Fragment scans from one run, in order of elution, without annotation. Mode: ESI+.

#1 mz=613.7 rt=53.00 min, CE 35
BEGIN PEAKS
(221.1,24)
(306.2,27)
(307.3,84)
(308.4,33)
(315.9,13)
(333.5,19)
(338.1,14)
(415.3,15)
(455.3,27)
(509.6,17)
(567.5,35)
(575.4,12)
(578.6,15)
(581.3,25)
(595.1,100)
(596.2,27)
(604.5,31)
(605.3,29)
END PEAKS

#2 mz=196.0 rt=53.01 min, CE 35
BEGIN PEAKS
(88.9,5)
(90.0,6)
(109.0,4)
(134.0,6)
(138.1,24)
(139.1,33)
(149.0,4)
(149.8,7)
(152.1,5)
(154.0,3)
(154.9,100)
(161.1,5)
(168.1,4)
(172.9,6)
(175.4,11)
(178.0,43)
(179.0,7)
(186.9,7)
END PEAKS

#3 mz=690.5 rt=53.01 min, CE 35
BEGIN PEAKS
(308.8,12)
(352.4,42)
(382.6,26)
(461.2,43)
(561.8,11)
(565.3,17)
(572.4,10)
(589.5,20)
(602.8,12)
(635.8,12)
(643.3,14)
(645.3,55)
(668.3,20)
(670.8,73)
(672.3,100)
(673.2,37)
(687.6,38)
(688.7,22)
END PEAKS

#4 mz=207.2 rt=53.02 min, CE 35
BEGIN PEAKS
(88.9,21)
(100.8,1)
(106.9,2)
(119.0,2)
(123.0,2)
(132.9,45)
(137.0,1)
(145.0,31)
(149.1,1)
(150.9,100)
(161.0,2)
(163.0,2)
(165.0,2)
(165.9,7)
(179.0,3)
(189.1,11)
END PEAKS

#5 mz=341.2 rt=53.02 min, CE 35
BEGIN PEAKS
(135.0,3)
(149.0,2)
(161.0,2)
(187.0,2)
(209.1,2)
(217.2,3)
(247.3,4)
(257.1,2)
(283.2,9)
(285.3,4)
(294.9,5)
(299.1,4)
(300.0,3)
(305.2,6)
(312.3,4)
(313.4,3)
(323.3,100)
(341.2,3)
END PEAKS

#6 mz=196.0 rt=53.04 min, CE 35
BEGIN PEAKS
(81.0,7)
(88.8,5)
(90.0,6)
(95.0,3)
(117.7,3)
(119.0,5)
(135.1,3)
(138.0,21)
(139.0,37)
(151.9,11)
(154.8,100)
(159.1,2)
(161.1,6)
(166.6,2)
(167.7,3)
(175.4,7)
(178.1,27)
(182.2,4)
END PEAKS

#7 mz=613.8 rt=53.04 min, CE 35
BEGIN PEAKS
(177.2,17)
(265.2,13)
(305.5,16)
(307.3,100)
(308.2,16)
(309.2,17)
(349.7,20)
(371.3,12)
(397.2,10)
(411.2,10)
(527.0,15)
(567.6,18)
(569.0,15)
(576.0,13)
(595.1,24)
(596.0,37)
(601.8,13)
(605.1,26)
END PEAKS

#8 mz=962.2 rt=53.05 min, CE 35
BEGIN PEAKS
(942.0,100)
(944.5,43)
END PEAKS

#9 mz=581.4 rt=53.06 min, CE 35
BEGIN PEAKS
(254.9,7)
(287.1,8)
(293.0,8)
(314.6,13)
(325.3,8)
(335.4,12)
(365.3,9)
(395.1,8)
(425.2,30)
(499.4,7)
(510.4,10)
(519.2,11)
(521.5,20)
(523.2,9)
(535.2,12)
(539.9,22)
(563.5,100)
(564.5,17)
END PEAKS

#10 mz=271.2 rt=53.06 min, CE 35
BEGIN PEAKS
(80.9,3)
(120.9,5)
(142.9,5)
(146.9,11)
(155.1,4)
(157.2,4)
(171.0,6)
(174.9,5)
(187.1,4)
(201.1,10)
(211.1,10)
(213.0,3)
(215.1,7)
(229.1,8)
(230.0,6)
(243.1,7)
(253.1,100)
(270.9,4)
END PEAKS

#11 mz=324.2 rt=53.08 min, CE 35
BEGIN PEAKS
(212.0,3)
(268.1,100)
(306.1,1)
END PEAKS

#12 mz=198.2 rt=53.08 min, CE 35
BEGIN PEAKS
(66.9,16)
(68.9,53)
(71.8,20)
(78.9,22)
(80.9,48)
(82.9,87)
(85.8,22)
(92.9,24)
(94.9,53)
(97.0,100)
(99.9,27)
(107.0,60)
(111.0,43)
(114.0,33)
(121.0,56)
(124.9,27)
(128.0,33)
(180.1,27)
END PEAKS

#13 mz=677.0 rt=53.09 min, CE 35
BEGIN PEAKS
(332.0,47)
(337.0,21)
(352.6,18)
(375.4,11)
(380.3,14)
(436.4,14)
(445.3,25)
(482.4,14)
(514.6,35)
(577.9,21)
(581.3,12)
(606.1,24)
(617.3,15)
(630.5,13)
(639.9,21)
(648.6,18)
(657.8,11)
(659.1,100)
END PEAKS

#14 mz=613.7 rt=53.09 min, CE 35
BEGIN PEAKS
(176.8,17)
(268.3,17)
(307.3,30)
(308.4,12)
(349.4,17)
(355.3,11)
(415.4,29)
(427.0,100)
(455.1,23)
(469.6,14)
(499.3,26)
(517.3,18)
(568.6,80)
(571.9,12)
(578.3,13)
(595.0,26)
(596.2,67)
(605.1,35)
END PEAKS

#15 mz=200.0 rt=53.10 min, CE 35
BEGIN PEAKS
(68.8,2)
(81.9,3)
(82.8,3)
(83.9,3)
(92.9,2)
(94.1,3)
(96.0,2)
(98.0,2)
(99.9,4)
(106.9,2)
(107.9,1)
(112.0,2)
(121.1,2)
(122.1,3)
(135.8,1)
(158.8,100)
(182.0,6)
(182.9,1)
END PEAKS

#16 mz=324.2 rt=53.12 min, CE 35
BEGIN PEAKS
(212.0,3)
(268.1,100)
END PEAKS

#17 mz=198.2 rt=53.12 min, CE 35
BEGIN PEAKS
(68.8,47)
(71.9,26)
(78.9,29)
(80.9,56)
(83.0,99)
(85.9,18)
(92.9,51)
(94.9,47)
(96.9,100)
(100.0,32)
(106.9,57)
(110.9,26)
(114.0,40)
(121.0,60)
(124.9,17)
(128.0,33)
(163.0,21)
(180.2,30)
END PEAKS

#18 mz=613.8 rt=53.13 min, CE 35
BEGIN PEAKS
(255.0,22)
(306.2,29)
(307.4,76)
(308.6,100)
(309.4,30)
(313.1,17)
(358.3,17)
(379.4,22)
(408.6,12)
(415.2,20)
(455.1,40)
(486.1,22)
(501.2,14)
(554.0,11)
(556.3,11)
(577.2,18)
(595.0,45)
(595.9,32)
END PEAKS

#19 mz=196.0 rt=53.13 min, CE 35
BEGIN PEAKS
(88.9,4)
(93.0,3)
(94.3,3)
(95.0,8)
(97.9,3)
(131.5,3)
(133.0,7)
(137.2,5)
(138.1,12)
(139.0,40)
(140.2,4)
(150.0,6)
(151.7,4)
(154.8,100)
(160.2,6)
(175.4,27)
(178.2,21)
(184.3,8)
END PEAKS

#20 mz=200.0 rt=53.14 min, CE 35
BEGIN PEAKS
(67.2,1)
(71.9,1)
(73.9,2)
(82.0,2)
(82.9,1)
(83.9,3)
(92.9,1)
(94.0,3)
(95.9,2)
(97.0,3)
(98.0,2)
(108.0,4)
(111.9,2)
(114.0,1)
(121.9,1)
(158.9,100)
(181.4,3)
(182.1,3)
END PEAKS

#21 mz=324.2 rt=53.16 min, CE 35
BEGIN PEAKS
(212.1,3)
(268.1,100)
(306.3,1)
END PEAKS

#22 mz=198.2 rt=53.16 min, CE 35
BEGIN PEAKS
(66.9,16)
(68.9,56)
(71.9,18)
(78.9,20)
(80.8,50)
(82.9,87)
(85.9,21)
(93.0,46)
(94.8,38)
(96.9,100)
(99.9,27)
(106.9,58)
(110.9,37)
(114.0,30)
(120.9,56)
(125.0,15)
(128.0,33)
(180.0,24)
END PEAKS

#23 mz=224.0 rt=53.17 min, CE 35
BEGIN PEAKS
(153.1,1)
(178.1,1)
(179.1,1)
(181.2,1)
(182.9,100)
(200.8,6)
(206.1,4)
(207.1,25)
(208.1,9)
END PEAKS

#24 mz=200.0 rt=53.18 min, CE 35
BEGIN PEAKS
(68.8,3)
(74.0,2)
(81.9,2)
(83.9,3)
(92.9,2)
(96.9,3)
(98.1,2)
(107.0,3)
(108.0,3)
(111.9,2)
(122.0,3)
(125.0,2)
(154.2,2)
(158.2,6)
(158.9,100)
(181.1,3)
(182.1,8)
(183.0,2)
END PEAKS

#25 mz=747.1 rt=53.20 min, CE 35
BEGIN PEAKS
(265.1,56)
(283.1,18)
(334.3,16)
(353.0,44)
(423.5,19)
(442.1,21)
(529.8,13)
(579.3,31)
(588.2,21)
(658.4,24)
(661.8,47)
(671.0,36)
(700.9,20)
(711.2,18)
(727.2,23)
(728.5,18)
(729.4,100)
END PEAKS

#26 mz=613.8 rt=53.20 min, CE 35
BEGIN PEAKS
(218.7,24)
(306.5,33)
(307.5,39)
(308.3,19)
(309.3,16)
(349.4,30)
(376.7,22)
(455.2,51)
(567.2,38)
(567.8,50)
(576.7,24)
(577.9,35)
(579.9,37)
(586.8,22)
(595.2,100)
(596.0,40)
(597.0,40)
(613.6,24)
END PEAKS

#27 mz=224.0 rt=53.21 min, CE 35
BEGIN PEAKS
(177.1,1)
(179.7,1)
(182.8,100)
(196.1,1)
(200.9,4)
(203.7,3)
(206.1,4)
(207.0,36)
(208.1,9)
END PEAKS

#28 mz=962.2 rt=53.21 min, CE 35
BEGIN PEAKS
(635.6,36)
(687.7,15)
(889.5,14)
(916.3,100)
(938.9,56)
(944.4,67)
(947.8,33)
(960.3,25)
(962.1,59)
END PEAKS

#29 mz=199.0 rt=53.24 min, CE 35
BEGIN PEAKS
(68.8,62)
(71.9,19)
(80.9,46)
(82.8,90)
(84.0,21)
(85.8,23)
(93.0,43)
(94.9,39)
(96.9,77)
(99.8,31)
(106.9,55)
(111.0,41)
(113.9,33)
(121.0,76)
(128.1,29)
(135.0,20)
(157.9,100)
(180.9,82)
END PEAKS

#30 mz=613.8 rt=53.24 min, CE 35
BEGIN PEAKS
(194.9,11)
(305.3,29)
(306.4,12)
(307.5,48)
(308.2,22)
(324.3,17)
(358.0,11)
(397.2,18)
(455.0,52)
(473.9,13)
(475.4,14)
(509.5,19)
(514.0,11)
(541.5,17)
(555.1,26)
(589.9,23)
(595.4,100)
(597.0,27)
END PEAKS

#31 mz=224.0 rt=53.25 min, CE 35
BEGIN PEAKS
(182.8,100)
(196.0,3)
(200.8,4)
(205.3,2)
(206.3,9)
(207.1,35)
(208.1,3)
(209.4,2)
END PEAKS

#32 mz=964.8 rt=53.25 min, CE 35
BEGIN PEAKS
(351.4,43)
(946.1,100)
END PEAKS

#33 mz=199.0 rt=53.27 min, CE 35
BEGIN PEAKS
(66.9,17)
(68.9,27)
(72.0,19)
(80.9,44)
(82.9,60)
(92.9,38)
(95.0,45)
(96.9,72)
(100.0,31)
(107.0,45)
(110.9,55)
(114.0,17)
(121.0,57)
(156.1,18)
(157.9,100)
(163.0,27)
(180.2,17)
(181.1,59)
END PEAKS

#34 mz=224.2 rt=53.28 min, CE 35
BEGIN PEAKS
(150.1,1)
(167.9,2)
(180.0,2)
(182.8,100)
(193.9,2)
(196.1,2)
(200.7,7)
(206.2,8)
(207.0,76)
(208.1,9)
END PEAKS

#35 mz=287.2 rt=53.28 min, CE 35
BEGIN PEAKS
(133.1,6)
(155.9,5)
(161.0,6)
(163.0,9)
(165.0,4)
(169.1,5)
(175.0,4)
(199.0,6)
(225.1,8)
(227.1,5)
(245.9,38)
(251.1,9)
(255.2,6)
(259.0,5)
(266.5,9)
(269.1,100)
(270.0,4)
(273.9,4)
END PEAKS

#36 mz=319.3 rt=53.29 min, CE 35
BEGIN PEAKS
(116.8,11)
(120.9,10)
(140.9,9)
(150.7,10)
(179.0,100)
(189.1,9)
(193.1,10)
(198.7,12)
(201.1,8)
(217.0,6)
(257.2,7)
(273.1,9)
(277.6,30)
(278.9,9)
(290.9,7)
(298.3,13)
(301.1,65)
(302.2,21)
END PEAKS

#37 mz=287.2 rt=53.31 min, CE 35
BEGIN PEAKS
(163.2,9)
(185.2,11)
(191.0,5)
(201.2,5)
(213.2,7)
(225.0,6)
(227.0,6)
(241.0,8)
(245.4,7)
(246.0,43)
(251.1,14)
(255.2,12)
(259.0,9)
(266.5,7)
(267.1,6)
(269.1,100)
(270.1,7)
(273.1,5)
END PEAKS

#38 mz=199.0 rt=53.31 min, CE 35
BEGIN PEAKS
(68.8,42)
(72.0,22)
(80.9,44)
(82.8,94)
(92.9,37)
(94.9,36)
(96.9,91)
(100.0,35)
(107.0,40)
(110.9,56)
(113.9,39)
(121.0,34)
(122.1,25)
(128.0,27)
(157.2,22)
(158.0,100)
(163.2,28)
(181.1,70)
END PEAKS

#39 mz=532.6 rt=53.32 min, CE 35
BEGIN PEAKS
(280.3,16)
(282.3,100)
(283.4,7)
(294.7,7)
(306.2,20)
(362.2,8)
(397.5,13)
(419.8,23)
(473.3,8)
(486.3,7)
(490.3,13)
(496.8,6)
(502.7,13)
(503.4,6)
(504.2,7)
(511.2,17)
(514.2,23)
(515.3,52)
END PEAKS

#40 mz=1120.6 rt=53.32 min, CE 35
BEGIN PEAKS
(345.2,9)
(575.3,18)
(738.1,8)
(766.2,4)
(778.1,18)
(779.3,24)
(858.2,17)
(878.1,22)
(890.2,44)
(972.4,13)
(990.1,100)
(1018.0,9)
(1030.3,5)
(1101.6,5)
(1109.6,8)
END PEAKS

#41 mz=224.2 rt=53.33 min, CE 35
BEGIN PEAKS
(180.0,2)
(182.9,100)
(200.9,4)
(206.9,81)
(208.0,5)
END PEAKS

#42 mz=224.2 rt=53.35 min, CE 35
BEGIN PEAKS
(178.0,2)
(182.8,100)
(196.1,4)
(196.8,1)
(200.7,3)
(207.0,85)
(208.0,8)
END PEAKS

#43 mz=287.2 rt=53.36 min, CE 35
BEGIN PEAKS
(137.0,4)
(149.1,11)
(163.0,9)
(174.9,5)
(177.1,6)
(199.3,6)
(203.4,4)
(213.2,8)
(222.9,7)
(225.0,7)
(229.1,4)
(231.1,8)
(245.4,20)
(246.1,32)
(250.9,4)
(255.1,10)
(259.3,5)
(269.2,100)
END PEAKS

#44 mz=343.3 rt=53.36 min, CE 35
BEGIN PEAKS
(144.9,2)
(169.1,1)
(199.1,1)
(215.9,2)
(239.7,1)
(247.2,3)
(249.1,1)
(255.0,2)
(268.8,1)
(277.1,2)
(302.1,5)
(305.3,1)
(307.3,5)
(315.5,1)
(325.2,100)
(326.0,2)
(326.7,1)
END PEAKS

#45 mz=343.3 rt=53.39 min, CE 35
BEGIN PEAKS
(123.1,1)
(196.9,2)
(215.0,2)
(223.1,1)
(248.9,1)
(255.2,3)
(271.1,2)
(273.4,1)
(295.2,2)
(300.1,1)
(301.1,2)
(301.9,1)
(307.2,3)
(316.6,2)
(325.2,100)
(326.1,3)
END PEAKS

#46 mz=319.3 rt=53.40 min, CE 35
BEGIN PEAKS
(116.8,21)
(121.0,11)
(140.9,19)
(151.1,21)
(179.0,100)
(193.1,9)
(198.5,17)
(217.1,9)
(256.5,10)
(259.3,19)
(261.2,14)
(272.9,26)
(275.2,12)
(277.8,31)
(283.1,13)
(301.0,91)
(302.0,20)
(319.1,11)
END PEAKS

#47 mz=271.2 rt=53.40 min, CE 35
BEGIN PEAKS
(109.1,4)
(121.0,4)
(135.0,4)
(144.9,3)
(147.0,14)
(159.1,5)
(161.1,6)
(172.9,7)
(189.1,4)
(197.2,6)
(211.1,9)
(215.1,10)
(225.4,7)
(229.1,16)
(230.0,5)
(243.1,6)
(253.1,100)
(254.2,5)
END PEAKS

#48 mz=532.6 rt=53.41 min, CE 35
BEGIN PEAKS
(252.1,10)
(282.2,85)
(283.4,24)
(294.5,14)
(335.6,8)
(340.0,9)
(415.2,7)
(419.8,10)
(439.8,13)
(455.4,11)
(485.9,12)
(488.4,11)
(490.9,8)
(497.6,10)
(508.1,8)
(514.0,13)
(515.1,100)
(532.7,21)
END PEAKS

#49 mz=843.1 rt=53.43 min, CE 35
BEGIN PEAKS
(401.2,20)
(409.3,42)
(516.4,18)
(525.4,9)
(562.4,10)
(609.3,20)
(612.3,48)
(641.7,14)
(688.4,11)
(694.9,21)
(789.5,29)
(798.8,12)
(810.3,100)
(825.2,13)
END PEAKS

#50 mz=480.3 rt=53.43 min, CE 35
BEGIN PEAKS
(194.9,12)
(222.8,9)
(235.0,7)
(251.1,32)
(256.8,10)
(270.9,7)
(297.0,9)
(351.2,8)
(381.6,8)
(421.2,6)
(435.5,11)
(443.7,6)
(448.4,11)
(453.0,5)
(458.3,7)
(462.4,100)
(463.2,15)
(480.6,12)
END PEAKS

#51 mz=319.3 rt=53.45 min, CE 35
BEGIN PEAKS
(100.8,6)
(117.0,27)
(140.3,8)
(141.0,8)
(179.0,100)
(185.0,7)
(198.8,23)
(249.2,8)
(256.8,11)
(261.3,8)
(273.1,29)
(273.9,9)
(277.4,24)
(278.1,31)
(279.3,7)
(291.1,11)
(301.1,76)
(302.1,12)
END PEAKS

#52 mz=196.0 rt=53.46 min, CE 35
BEGIN PEAKS
(83.7,6)
(89.1,4)
(92.7,4)
(95.0,5)
(133.2,6)
(133.9,5)
(137.2,7)
(138.0,22)
(139.0,44)
(150.9,7)
(152.1,4)
(154.9,100)
(160.1,6)
(161.0,4)
(175.4,11)
(178.1,37)
(179.1,3)
(184.4,9)
END PEAKS

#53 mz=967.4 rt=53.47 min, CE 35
BEGIN PEAKS
(539.8,18)
(598.2,100)
(889.3,34)
(922.7,62)
(939.6,18)
(950.3,24)
(964.0,40)
END PEAKS

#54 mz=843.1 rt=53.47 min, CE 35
BEGIN PEAKS
(453.1,100)
(734.9,91)
(799.4,36)
(804.9,62)
(824.6,85)
END PEAKS

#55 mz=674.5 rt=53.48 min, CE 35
BEGIN PEAKS
(323.5,14)
(350.5,15)
(353.0,12)
(459.4,20)
(485.3,25)
(499.1,97)
(557.2,28)
(601.7,15)
(612.9,15)
(627.7,36)
(631.6,22)
(632.4,26)
(637.6,68)
(644.7,13)
(646.2,37)
(654.3,37)
(657.0,100)
(674.5,22)
END PEAKS

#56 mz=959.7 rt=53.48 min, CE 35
BEGIN PEAKS
(572.7,48)
(646.2,100)
(773.9,43)
(923.2,88)
END PEAKS

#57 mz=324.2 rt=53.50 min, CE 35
BEGIN PEAKS
(212.0,4)
(268.1,100)
(306.2,1)
END PEAKS

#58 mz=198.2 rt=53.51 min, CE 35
BEGIN PEAKS
(68.9,45)
(71.9,17)
(78.9,18)
(80.8,45)
(82.8,89)
(85.9,20)
(92.9,38)
(94.9,54)
(96.9,84)
(99.8,30)
(106.9,52)
(109.0,16)
(110.9,40)
(114.0,26)
(121.0,52)
(125.0,24)
(128.0,23)
(180.0,100)
END PEAKS

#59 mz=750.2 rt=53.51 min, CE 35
BEGIN PEAKS
(291.0,11)
(335.2,9)
(444.2,8)
(447.3,14)
(449.5,11)
(491.6,13)
(557.6,8)
(651.2,12)
(673.9,13)
(703.5,28)
(707.4,9)
(715.2,6)
(723.5,42)
(732.3,100)
(733.3,18)
(741.2,9)
(749.8,13)
END PEAKS

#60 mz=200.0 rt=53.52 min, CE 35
BEGIN PEAKS
(69.9,2)
(73.9,2)
(80.9,2)
(82.9,5)
(85.9,1)
(94.0,2)
(96.9,5)
(97.9,4)
(100.0,2)
(111.0,1)
(115.1,1)
(121.9,3)
(129.1,1)
(136.0,1)
(140.0,1)
(158.8,100)
(164.1,3)
(181.8,9)
END PEAKS

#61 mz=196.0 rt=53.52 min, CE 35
BEGIN PEAKS
(79.0,4)
(88.9,5)
(100.0,4)
(123.1,4)
(134.0,3)
(137.9,22)
(139.0,45)
(151.2,5)
(152.0,6)
(154.0,7)
(154.9,100)
(168.0,12)
(172.7,5)
(175.2,20)
(178.0,16)
(179.1,5)
(184.3,19)
(186.9,12)
END PEAKS

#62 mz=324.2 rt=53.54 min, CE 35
BEGIN PEAKS
(212.0,3)
(268.1,100)
(306.2,2)
END PEAKS

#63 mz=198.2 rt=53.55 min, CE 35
BEGIN PEAKS
(68.9,48)
(70.9,20)
(71.8,16)
(78.9,16)
(80.8,59)
(82.8,98)
(92.9,41)
(95.0,51)
(96.8,100)
(99.9,34)
(107.0,56)
(110.9,48)
(113.9,34)
(121.0,55)
(128.0,39)
(156.0,21)
(162.9,21)
(180.0,95)
END PEAKS

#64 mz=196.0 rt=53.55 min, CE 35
BEGIN PEAKS
(71.3,3)
(81.0,2)
(83.7,3)
(95.0,4)
(110.2,3)
(121.0,2)
(137.9,16)
(139.1,38)
(140.0,2)
(150.0,7)
(154.8,100)
(160.8,4)
(175.4,22)
(178.0,20)
(179.0,11)
(181.1,3)
(184.1,5)
(186.7,2)
END PEAKS

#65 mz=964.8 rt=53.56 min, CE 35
BEGIN PEAKS
(360.4,25)
(701.4,13)
(871.3,26)
(894.0,62)
(918.0,32)
(919.8,100)
END PEAKS

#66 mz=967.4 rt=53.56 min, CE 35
BEGIN PEAKS
(683.7,61)
(771.8,14)
(921.6,100)
END PEAKS

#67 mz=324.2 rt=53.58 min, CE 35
BEGIN PEAKS
(212.1,3)
(268.1,100)
(306.2,1)
END PEAKS

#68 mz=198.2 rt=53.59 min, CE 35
BEGIN PEAKS
(68.9,49)
(71.9,18)
(79.0,20)
(80.8,42)
(82.8,100)
(85.8,20)
(92.8,36)
(94.9,37)
(97.0,82)
(100.0,29)
(106.9,49)
(110.9,33)
(114.0,39)
(121.0,43)
(128.0,24)
(135.0,15)
(163.1,19)
(180.1,51)
END PEAKS

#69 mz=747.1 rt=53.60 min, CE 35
BEGIN PEAKS
(307.1,12)
(483.3,21)
(487.5,22)
(588.3,23)
(606.6,22)
(617.4,17)
(659.7,18)
(663.8,37)
(665.6,24)
(684.2,10)
(686.1,14)
(689.3,46)
(701.7,23)
(705.8,18)
(724.2,25)
(728.7,100)
(736.8,12)
(747.4,9)
END PEAKS

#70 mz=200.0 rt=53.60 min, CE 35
BEGIN PEAKS
(80.1,1)
(81.9,2)
(82.9,3)
(83.9,2)
(88.0,2)
(93.8,2)
(95.8,2)
(96.9,3)
(97.9,2)
(107.1,3)
(110.9,2)
(111.7,2)
(121.8,1)
(129.0,2)
(157.1,2)
(158.8,100)
(164.2,2)
(182.1,7)
END PEAKS

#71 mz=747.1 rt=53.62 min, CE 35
BEGIN PEAKS
(267.5,11)
(315.1,16)
(337.1,9)
(355.1,21)
(394.7,15)
(463.2,15)
(570.8,9)
(572.2,20)
(637.7,26)
(648.8,24)
(686.0,25)
(700.3,26)
(703.6,26)
(711.5,100)
(720.9,9)
(729.0,22)
(730.3,18)
(739.6,14)
END PEAKS

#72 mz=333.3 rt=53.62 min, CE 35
BEGIN PEAKS
(116.9,61)
(139.0,9)
(140.8,35)
(150.9,16)
(174.9,10)
(193.0,100)
(198.9,25)
(227.0,19)
(255.4,9)
(256.8,30)
(273.1,30)
(287.1,90)
(297.2,20)
(305.0,26)
(311.0,8)
(315.1,80)
(316.4,15)
(333.3,16)
END PEAKS

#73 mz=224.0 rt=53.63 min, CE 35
BEGIN PEAKS
(152.1,1)
(152.9,1)
(165.0,1)
(178.1,2)
(180.2,3)
(182.9,100)
(193.7,2)
(196.2,1)
(200.8,6)
(203.9,1)
(206.0,4)
(207.0,19)
(208.0,9)
(212.0,1)
END PEAKS

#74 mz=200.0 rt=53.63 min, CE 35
BEGIN PEAKS
(68.9,2)
(78.9,1)
(80.9,2)
(81.8,1)
(82.8,2)
(83.9,1)
(85.8,1)
(96.0,2)
(97.0,2)
(100.0,2)
(107.9,1)
(111.2,1)
(112.0,2)
(121.9,3)
(124.9,2)
(158.9,100)
(181.4,1)
(182.1,5)
END PEAKS

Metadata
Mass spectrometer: LTQ-FT (Thermo Fisher Scientific)
Run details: blank injection
Dataset: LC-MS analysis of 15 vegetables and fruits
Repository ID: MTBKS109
